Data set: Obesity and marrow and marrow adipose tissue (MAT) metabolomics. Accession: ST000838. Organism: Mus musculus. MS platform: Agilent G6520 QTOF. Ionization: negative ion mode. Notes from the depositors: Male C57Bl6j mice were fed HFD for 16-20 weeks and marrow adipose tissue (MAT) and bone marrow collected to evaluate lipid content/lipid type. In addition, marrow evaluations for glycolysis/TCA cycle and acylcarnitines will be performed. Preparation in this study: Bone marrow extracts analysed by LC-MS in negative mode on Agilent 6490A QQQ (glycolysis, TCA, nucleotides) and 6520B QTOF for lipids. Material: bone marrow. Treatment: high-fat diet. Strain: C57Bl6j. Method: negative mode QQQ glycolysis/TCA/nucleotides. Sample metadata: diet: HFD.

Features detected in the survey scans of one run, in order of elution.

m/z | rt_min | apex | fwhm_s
337.878 | 5.40 | 2.1e3 | 82
347.888 | 5.40 | 1.3e3 | 38
887.870 | 5.44 | 4.8e3 | 73
573.915 | 5.44 | 1.9e3 | 53
387.930 | 5.44 | 1.5e3 | 32
684.912 | 5.45 | 2.6e3 | 76
263.970 | 5.45 | 1.4e3 | 41
947.826 | 5.47 | 2.7e3 | 71
486.872 | 5.47 | 2.3e3 | 64
741.874 | 5.47 | 1.6e3 | 73
633.869 | 5.47 | 1.6e3 | 55
385.966 | 5.47 | 1.2e3 | 34
691.828 | 5.48 | 1.4e3 | 59
681.918 | 5.50 | 1.9e3 | 76
631.873 | 5.50 | 1.3e3 | 49
329.966 | 5.52 | 2.1e3 | 84
885.873 | 5.53 | 4.1e3 | 72
739.876 | 5.53 | 1.3e3 | 57
1005.783 | 5.55 | 2.6e3 | 69
361.920 | 5.55 | 1.2e3 | 55
482.125 | 5.55 | 1.1e3 | 14
742.871 | 5.57 | 3.9e3 | 73
119.048 | 5.57 | 1.3e3 | 38
949.822 | 5.57 | 1.2e3 | 72
1063.743 | 5.58 | 2.5e3 | 67
1092.625 | 5.58 | 1.3e3 | 24
345.973 | 5.58 | 1.3e3 | 41
132.008 | 5.60 | 2.1e3 | 4
293.179 | 5.60 | 1.6e3 | 33
802.827 | 5.60 | 1.6e3 | 75
945.829 | 5.62 | 4.4e3 | 69
118.970 | 5.63 | 2.8e3 | 89
1119.702 | 5.63 | 1.8e3 | 34
1090.828 | 5.63 | 1.3e3 | 44
126.104 | 5.63 | 1.1e3 | 68
800.829 | 5.65 | 4.4e3 | 72
1003.785 | 5.65 | 3.1e3 | 66
943.832 | 5.65 | 2.8e3 | 71
339.874 | 5.65 | 2.0e3 | 77
602.790 | 5.65 | 1.4e3 | 73
546.828 | 5.65 | 1.2e3 | 57
976.702 | 5.67 | 2.3e3 | 62
302.040 | 5.67 | 1.3e3 | 15
397.835 | 5.67 | 1.2e3 | 30
221.021 | 5.67 | 1.1e3 | 29
321.929 | 5.67 | 1.1e3 | 52
796.835 | 5.68 | 5.0e3 | 69
332.959 | 5.68 | 1.3e3 | 54
1177.659 | 5.68 | 1.3e3 | 30
595.873 | 5.70 | 4.8e3 | 74
189.037 | 5.70 | 2.0e3 | 14
479.956 | 5.70 | 1.6e3 | 81
537.914 | 5.72 | 3.4e3 | 78
478.960 | 5.73 | 1.5e3 | 83
1061.745 | 5.77 | 2.3e3 | 72
185.961 | 5.77 | 2.1e3 | 76
652.836 | 5.78 | 1.3e3 | 44
1065.739 | 5.78 | 1.3e3 | 67
858.788 | 5.80 | 4.3e3 | 70
1030.666 | 5.80 | 2.0e3 | 65
1007.779 | 5.80 | 1.4e3 | 35
1164.115 | 5.80 | 1.1e3 | 11
683.916 | 5.82 | 1.4e3 | 76
854.794 | 5.83 | 3.2e3 | 68
918.743 | 5.83 | 2.2e3 | 69
544.831 | 5.83 | 2.0e3 | 72
184.966 | 5.83 | 1.7e3 | 80
1152.775 | 5.83 | 1.3e3 | 68
1177.636 | 5.83 | 1.3e3 | 10
278.045 | 5.83 | 1.1e3 | 49
274.005 | 5.85 | 1.6e3 | 25
1059.745 | 5.87 | 1.4e3 | 64
389.922 | 5.87 | 1.3e3 | 74
1181.660 | 5.87 | 1.3e3 | 31
604.787 | 5.87 | 1.1e3 | 61
916.745 | 5.90 | 3.8e3 | 67
860.785 | 5.92 | 1.9e3 | 69
250.026 | 5.92 | 1.5e3 | 29
450.874 | 5.92 | 1.4e3 | 65
974.704 | 5.93 | 3.3e3 | 62
594.877 | 5.93 | 1.6e3 | 75
1179.655 | 5.95 | 1.9e3 | 42
713.789 | 5.97 | 2.5e3 | 69
1119.695 | 5.97 | 1.7e3 | 22
1137.136 | 5.97 | 1.1e3 | 13
251.025 | 5.98 | 2.0e3 | 25
1001.787 | 5.98 | 1.9e3 | 71
447.882 | 5.98 | 1.5e3 | 44
1180.625 | 5.98 | 1.3e3 | 12
1194.108 | 5.98 | 1.3e3 | 16
1090.621 | 6.00 | 2.7e3 | 40
131.078 | 6.00 | 2.4e3 | 9
1088.621 | 6.00 | 1.7e3 | 39
914.745 | 6.02 | 4.5e3 | 64
1032.663 | 6.02 | 2.8e3 | 60
1034.660 | 6.02 | 2.1e3 | 60
799.832 | 6.02 | 1.4e3 | 63
1136.109 | 6.02 | 1.1e3 | 9
1123.696 | 6.03 | 1.4e3 | 51
831.703 | 6.03 | 1.4e3 | 58
146.068 | 6.03 | 1.2e3 | 9
505.840 | 6.03 | 1.2e3 | 49
1163.092 | 6.03 | 1.1e3 | 14
707.797 | 6.05 | 4.8e3 | 62
765.756 | 6.05 | 3.2e3 | 60
771.747 | 6.05 | 3.1e3 | 64
1152.581 | 6.05 | 2.3e3 | 47
970.709 | 6.05 | 1.5e3 | 59
1177.611 | 6.05 | 1.3e3 | 13
176.015 | 6.05 | 1.3e3 | 9
655.829 | 6.07 | 1.9e3 | 74
265.146 | 6.07 | 1.9e3 | 38
915.649 | 6.07 | 1.6e3 | 18
1033.660 | 6.07 | 1.3e3 | 16
1150.584 | 6.08 | 3.9e3 | 38
1148.582 | 6.08 | 3.9e3 | 42
972.707 | 6.08 | 3.4e3 | 65
1092.618 | 6.08 | 2.4e3 | 12
1146.582 | 6.08 | 2.3e3 | 47
912.750 | 6.08 | 2.0e3 | 69
387.926 | 6.08 | 1.7e3 | 48
1178.569 | 6.08 | 1.5e3 | 7
542.835 | 6.08 | 1.3e3 | 79
1181.641 | 6.08 | 1.3e3 | 12
190.055 | 6.10 | 4.5e3 | 33
1179.618 | 6.10 | 1.5e3 | 9
960.165 | 6.10 | 1.2e3 | 37
221.095 | 6.10 | 1.2e3 | 10
626.749 | 6.10 | 1.1e3 | 55
390.918 | 6.11 | 3.5e3 | 76
1135.066 | 6.11 | 1.5e3 | 6
1133.040 | 6.11 | 1.4e3 | 10
884.669 | 6.11 | 1.4e3 | 39
395.836 | 6.11 | 1.3e3 | 50
1057.546 | 6.13 | 3.9e3 | 39
941.627 | 6.13 | 2.1e3 | 48
1163.029 | 6.13 | 1.3e3 | 9
1033.645 | 6.13 | 1.2e3 | 15
250.029 | 6.13 | 1.1e3 | 9
885.667 | 6.15 | 4.8e3 | 49
829.705 | 6.15 | 3.2e3 | 55
887.664 | 6.15 | 3.2e3 | 51
943.625 | 6.15 | 2.9e3 | 39
999.587 | 6.15 | 1.9e3 | 27
1149.586 | 6.15 | 1.8e3 | 18
881.672 | 6.15 | 1.5e3 | 47
1107.070 | 6.15 | 1.3e3 | 19
1089.569 | 6.15 | 1.2e3 | 11
773.745 | 6.15 | 1.2e3 | 54
1119.533 | 6.16 | 1.9e3 | 4
959.167 | 6.16 | 1.7e3 | 29
1135.043 | 6.16 | 1.6e3 | 12
1178.540 | 6.16 | 1.3e3 | 11
134.900 | 6.16 | 1.3e3 | 17
618.758 | 6.18 | 4.0e3 | 49
676.718 | 6.18 | 3.3e3 | 41
508.833 | 6.18 | 2.1e3 | 59
397.833 | 6.18 | 1.4e3 | 39
912.641 | 6.18 | 1.3e3 | 10
114.021 | 6.18 | 1.3e3 | 41
486.867 | 6.18 | 1.2e3 | 5
1181.609 | 6.18 | 1.1e3 | 7
566.792 | 6.20 | 2.8e3 | 58
1065.535 | 6.20 | 2.6e3 | 40
914.639 | 6.20 | 2.3e3 | 14
945.622 | 6.20 | 2.3e3 | 44
823.713 | 6.20 | 2.2e3 | 55
1121.501 | 6.20 | 1.7e3 | 15
1106.056 | 6.20 | 1.7e3 | 22
265.142 | 6.20 | 1.7e3 | 8
886.668 | 6.20 | 1.4e3 | 41
127.008 | 6.20 | 1.2e3 | 16
682.708 | 6.21 | 4.1e3 | 46
174.089 | 6.21 | 2.8e3 | 55
1090.583 | 6.21 | 2.2e3 | 4
468.106 | 6.21 | 1.8e3 | 62
119.051 | 6.21 | 1.6e3 | 43
1165.039 | 6.21 | 1.5e3 | 9
470.107 | 6.21 | 1.4e3 | 44
947.619 | 6.21 | 1.3e3 | 43
447.879 | 6.21 | 1.3e3 | 14
624.750 | 6.23 | 3.7e3 | 54
883.670 | 6.23 | 3.6e3 | 50
1005.582 | 6.23 | 1.6e3 | 41
842.148 | 6.23 | 1.5e3 | 27
840.151 | 6.23 | 1.5e3 | 28
445.888 | 6.23 | 1.5e3 | 70
841.150 | 6.23 | 1.4e3 | 27
1003.585 | 6.25 | 2.8e3 | 30
361.835 | 6.25 | 2.6e3 | 49
797.630 | 6.25 | 2.2e3 | 24
871.127 | 6.25 | 2.2e3 | 30
913.649 | 6.25 | 2.0e3 | 26
221.093 | 6.25 | 1.8e3 | 37
869.129 | 6.25 | 1.8e3 | 30
1105.059 | 6.25 | 1.7e3 | 23
916.636 | 6.25 | 1.5e3 | 13
1055.550 | 6.25 | 1.3e3 | 40
274.003 | 6.25 | 1.2e3 | 10
278.117 | 6.25 | 1.1e3 | 32
189.037 | 6.26 | 4.8e3 | 49
740.667 | 6.26 | 4.6e3 | 43
302.042 | 6.26 | 2.2e3 | 27
684.705 | 6.26 | 2.0e3 | 39
350.109 | 6.26 | 1.9e3 | 24
1179.456 | 6.26 | 1.9e3 | 11
1016.020 | 6.26 | 1.8e3 | 21
1089.522 | 6.26 | 1.6e3 | 6
129.036 | 6.26 | 1.2e3 | 30
1193.979 | 6.26 | 1.1e3 | 8
563.800 | 6.26 | 1.1e3 | 8
870.126 | 6.28 | 2.3e3 | 30
1018.019 | 6.28 | 1.7e3 | 16
1134.003 | 6.28 | 1.6e3 | 5
1015.020 | 6.28 | 1.4e3 | 14
243.920 | 6.28 | 1.4e3 | 59
799.628 | 6.28 | 1.4e3 | 26
1164.000 | 6.28 | 1.3e3 | 6
231.135 | 6.28 | 1.3e3 | 8
1076.080 | 6.28 | 1.2e3 | 27
952.529 | 6.28 | 1.1e3 | 39
1060.541 | 6.30 | 2.3e3 | 24
800.623 | 6.30 | 2.2e3 | 31
1117.498 | 6.30 | 2.2e3 | 31
742.665 | 6.30 | 2.0e3 | 46
1045.005 | 6.30 | 2.0e3 | 12
999.573 | 6.30 | 2.0e3 | 10
828.605 | 6.30 | 1.6e3 | 20
1176.442 | 6.30 | 1.4e3 | 10
794.632 | 6.31 | 3.7e3 | 36
1003.570 | 6.31 | 2.6e3 | 4
824.610 | 6.31 | 1.9e3 | 18
1121.486 | 6.31 | 1.5e3 | 12
1044.004 | 6.31 | 1.3e3 | 12
513.751 | 6.31 | 1.3e3 | 52
1149.463 | 6.31 | 1.3e3 | 10
854.585 | 6.33 | 3.5e3 | 33
914.544 | 6.33 | 3.3e3 | 23
301.879 | 6.33 | 3.2e3 | 50
1119.487 | 6.33 | 2.5e3 | 11
187.043 | 6.33 | 2.0e3 | 39
1090.524 | 6.33 | 1.9e3 | 6
455.792 | 6.33 | 1.6e3 | 67
215.073 | 6.33 | 1.5e3 | 13
152.003 | 6.33 | 1.3e3 | 28
1147.466 | 6.33 | 1.3e3 | 10
950.527 | 6.33 | 1.2e3 | 31
397.834 | 6.33 | 1.2e3 | 16
912.545 | 6.35 | 3.2e3 | 28
971.504 | 6.35 | 2.6e3 | 15
1031.461 | 6.35 | 2.1e3 | 12
1074.972 | 6.35 | 1.9e3 | 14
792.634 | 6.35 | 1.5e3 | 36
251.105 | 6.35 | 1.4e3 | 13
944.516 | 6.35 | 1.2e3 | 16
969.505 | 6.35 | 1.2e3 | 23
115.022 | 6.35 | 1.1e3 | 14
798.627 | 6.36 | 4.7e3 | 30
826.611 | 6.36 | 2.8e3 | 21
419.795 | 6.36 | 2.8e3 | 39
825.608 | 6.36 | 2.8e3 | 7
916.544 | 6.36 | 2.0e3 | 25
734.676 | 6.36 | 2.0e3 | 47
858.582 | 6.36 | 1.8e3 | 34
176.011 | 6.36 | 1.7e3 | 36
751.114 | 6.36 | 1.7e3 | 19
1029.473 | 6.36 | 1.6e3 | 7
309.085 | 6.36 | 1.4e3 | 19
823.605 | 6.36 | 1.4e3 | 22
942.513 | 6.36 | 1.2e3 | 6
1102.962 | 6.36 | 1.2e3 | 9
216.069 | 6.38 | 4.9e3 | 18
471.762 | 6.38 | 4.5e3 | 34
852.590 | 6.38 | 2.3e3 | 32
1088.424 | 6.38 | 2.3e3 | 9
752.111 | 6.38 | 1.9e3 | 25
966.512 | 6.38 | 1.7e3 | 24
279.043 | 6.38 | 1.4e3 | 20
782.088 | 6.40 | 3.0e3 | 22
781.090 | 6.40 | 2.7e3 | 20
973.499 | 6.40 | 2.6e3 | 25
780.091 | 6.40 | 2.3e3 | 19
1000.485 | 6.40 | 1.9e3 | 12
910.546 | 6.40 | 1.8e3 | 30
217.118 | 6.40 | 1.4e3 | 45
856.583 | 6.41 | 3.3e3 | 29
1146.384 | 6.41 | 2.5e3 | 12
1032.457 | 6.41 | 2.5e3 | 23
753.110 | 6.41 | 1.9e3 | 23
978.495 | 6.41 | 1.8e3 | 30
537.709 | 6.41 | 1.7e3 | 38
1191.888 | 6.41 | 1.5e3 | 10
1004.480 | 6.41 | 1.3e3 | 10
524.302 | 6.43 | 5.0e3 | 42
202.054 | 6.43 | 3.9e3 | 19
529.721 | 6.43 | 3.7e3 | 31
956.963 | 6.43 | 2.4e3 | 21
1028.461 | 6.43 | 2.2e3 | 25
827.601 | 6.43 | 2.1e3 | 10
1144.383 | 6.43 | 1.7e3 | 13
1190.859 | 6.43 | 1.3e3 | 4
477.753 | 6.45 | 3.6e3 | 35
587.680 | 6.45 | 3.2e3 | 38
927.982 | 6.45 | 2.7e3 | 17
1090.416 | 6.45 | 2.0e3 | 8
178.016 | 6.45 | 2.0e3 | 60
1150.378 | 6.45 | 1.9e3 | 7
929.981 | 6.45 | 1.7e3 | 15
1086.420 | 6.45 | 1.5e3 | 17
1034.457 | 6.45 | 1.5e3 | 17
1013.923 | 6.45 | 1.4e3 | 16
983.947 | 6.45 | 1.2e3 | 11
535.712 | 6.46 | 4.2e3 | 37
955.965 | 6.46 | 2.4e3 | 25
926.982 | 6.46 | 2.1e3 | 20
985.940 | 6.46 | 1.9e3 | 10
127.051 | 6.46 | 1.6e3 | 55
1016.923 | 6.46 | 1.5e3 | 9
925.982 | 6.46 | 1.5e3 | 17
871.016 | 6.46 | 1.2e3 | 4
868.025 | 6.46 | 1.1e3 | 15
705.595 | 6.48 | 4.4e3 | 28
595.667 | 6.48 | 2.6e3 | 33
986.940 | 6.48 | 2.1e3 | 21
984.938 | 6.48 | 1.9e3 | 14
1074.873 | 6.48 | 1.5e3 | 17
958.953 | 6.48 | 1.5e3 | 9
829.499 | 6.48 | 1.5e3 | 39
1130.845 | 6.48 | 1.3e3 | 6
889.456 | 6.50 | 3.2e3 | 30
736.564 | 6.50 | 2.8e3 | 22
945.418 | 6.50 | 2.0e3 | 27
1044.894 | 6.50 | 1.9e3 | 11
916.530 | 6.50 | 1.6e3 | 9
1191.800 | 6.50 | 1.6e3 | 6
1072.879 | 6.50 | 1.4e3 | 13
1101.865 | 6.50 | 1.4e3 | 10
930.974 | 6.50 | 1.3e3 | 9
252.833 | 6.50 | 1.3e3 | 52
765.547 | 6.51 | 4.8e3 | 31
711.585 | 6.51 | 3.3e3 | 26
827.505 | 6.51 | 3.2e3 | 20
882.462 | 6.51 | 3.1e3 | 25
863.488 | 6.51 | 2.1e3 | 73
928.978 | 6.51 | 1.9e3 | 25
824.499 | 6.51 | 1.6e3 | 21
713.584 | 6.51 | 1.4e3 | 29
1160.820 | 6.51 | 1.4e3 | 6
869.023 | 6.51 | 1.4e3 | 15
891.453 | 6.51 | 1.3e3 | 26
898.002 | 6.51 | 1.3e3 | 16
1091.418 | 6.51 | 1.2e3 | 5
484.669 | 6.51 | 1.1e3 | 24
767.545 | 6.53 | 4.4e3 | 32
653.626 | 6.53 | 3.9e3 | 33
769.542 | 6.53 | 2.8e3 | 32
763.552 | 6.53 | 2.8e3 | 26
939.424 | 6.53 | 2.2e3 | 30
940.427 | 6.53 | 2.2e3 | 10
735.574 | 6.53 | 2.2e3 | 21
1132.831 | 6.53 | 1.8e3 | 10
877.478 | 6.53 | 1.8e3 | 33
855.487 | 6.53 | 1.6e3 | 16
1042.874 | 6.53 | 1.4e3 | 5
703.599 | 6.53 | 1.2e3 | 32
734.557 | 6.53 | 1.1e3 | 6
941.423 | 6.55 | 3.9e3 | 17
737.569 | 6.55 | 3.3e3 | 23
738.559 | 6.55 | 3.2e3 | 19
1001.381 | 6.55 | 3.0e3 | 15
912.440 | 6.55 | 2.6e3 | 11
645.638 | 6.55 | 2.4e3 | 34
911.447 | 6.55 | 2.3e3 | 18
861.490 | 6.55 | 1.9e3 | 71
825.504 | 6.56 | 4.6e3 | 28
823.508 | 6.56 | 3.6e3 | 31
821.509 | 6.56 | 1.9e3 | 32
973.397 | 6.56 | 1.7e3 | 15
766.545 | 6.56 | 1.6e3 | 21
1130.805 | 6.56 | 1.5e3 | 6
1103.842 | 6.56 | 1.5e3 | 6
998.383 | 6.56 | 1.4e3 | 15
1031.354 | 6.56 | 1.4e3 | 13
655.623 | 6.56 | 1.2e3 | 36
722.030 | 6.58 | 3.2e3 | 29
1175.260 | 6.58 | 3.1e3 | 12
691.054 | 6.58 | 2.2e3 | 26
248.839 | 6.58 | 2.0e3 | 57
1028.349 | 6.58 | 1.9e3 | 5
924.890 | 6.58 | 1.8e3 | 32
725.027 | 6.58 | 1.7e3 | 26
910.437 | 6.58 | 1.6e3 | 13
944.426 | 6.58 | 1.6e3 | 10
203.024 | 6.58 | 1.4e3 | 15
768.540 | 6.58 | 1.3e3 | 22
621.550 | 6.58 | 1.3e3 | 7
365.137 | 6.58 | 1.2e3 | 68
1027.362 | 6.58 | 1.1e3 | 19
1057.345 | 6.60 | 3.2e3 | 14
692.053 | 6.60 | 3.0e3 | 25
